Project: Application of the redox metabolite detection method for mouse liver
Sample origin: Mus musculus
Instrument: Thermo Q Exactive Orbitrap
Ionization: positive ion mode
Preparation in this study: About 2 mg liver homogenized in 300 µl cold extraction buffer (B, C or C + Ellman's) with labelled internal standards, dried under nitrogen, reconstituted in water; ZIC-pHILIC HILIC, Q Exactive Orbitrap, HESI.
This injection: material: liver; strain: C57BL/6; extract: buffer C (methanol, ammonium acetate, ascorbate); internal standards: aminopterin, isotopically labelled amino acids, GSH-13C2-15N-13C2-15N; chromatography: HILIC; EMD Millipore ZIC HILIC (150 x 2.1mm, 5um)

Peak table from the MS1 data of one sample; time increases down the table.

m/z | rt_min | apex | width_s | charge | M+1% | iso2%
116.077 | 7.41 | 5.1e4 | 12 | - | - | -
200.027 | 7.41 | 4.4e4 | 21 | - | - | -
327.158 | 7.41 | 3.5e4 | 23 | - | - | -
195.088 | 7.41 | 3.3e4 | 17 | - | - | -
137.060 | 7.41 | 3.2e4 | 17 | - | - | -
275.258 | 7.41 | 3.1e4 | 24 | - | - | -
109.101 | 7.41 | 2.6e4 | 44 | - | - | -
115.050 | 7.43 | 2.6e5 | 17 | - | - | -
226.045 | 7.43 | 2.2e5 | 20 | - | - | -
264.106 | 7.43 | 1.8e5 | 18 | - | - | -
610.092 | 7.43 | 1.4e5 | 17 | - | - | -
250.051 | 7.43 | 1.3e5 | 27 | - | - | -
241.117 | 7.43 | 1.2e5 | 21 | - | - | -
206.102 | 7.43 | 8.6e4 | 17 | - | - | -
138.055 | 7.43 | 8.4e4 | 27 | - | - | -
121.081 | 7.43 | 6.2e4 | 17 | - | - | -
75.076 | 7.43 | 5.6e4 | 15 | - | - | -
121.065 | 7.43 | 5.6e4 | 23 | - | - | -
203.183 | 7.43 | 4.2e4 | 104 | - | - | -
156.077 | 7.43 | 4.2e4 | 63 | - | - | -
450.023 | 7.43 | 4.0e4 | 26 | - | - | -
156.029 | 7.43 | 4.0e4 | 24 | - | - | -
220.182 | 7.43 | 3.9e4 | 113 | - | - | -
355.284 | 7.43 | 3.7e4 | 101 | - | - | -
477.398 | 7.43 | 3.6e4 | 81 | - | - | -
332.999 | 7.43 | 3.5e4 | 11 | - | - | -
155.118 | 7.43 | 3.3e4 | 23 | - | - | -
448.349 | 7.43 | 3.1e4 | 9 | - | - | -
408.368 | 7.43 | 3.0e4 | 11 | - | - | -
314.146 | 7.43 | 2.9e4 | 36 | - | - | -
140.038 | 7.43 | 2.4e4 | 11 | - | - | -
116.067 | 7.46 | 2.2e5 | 12 | - | - | -
276.126 | 7.46 | 1.4e5 | 12 | - | - | -
314.180 | 7.46 | 1.0e5 | 15 | - | - | -
163.054 | 7.46 | 7.9e4 | 47 | - | - | -
116.104 | 7.46 | 6.6e4 | 15 | - | - | -
248.027 | 7.46 | 6.3e4 | 20 | - | - | -
307.079 | 7.46 | 4.6e4 | 8 | - | - | -
273.108 | 7.46 | 4.5e4 | 20 | - | - | -
194.048 | 7.46 | 3.7e4 | 14 | - | - | -
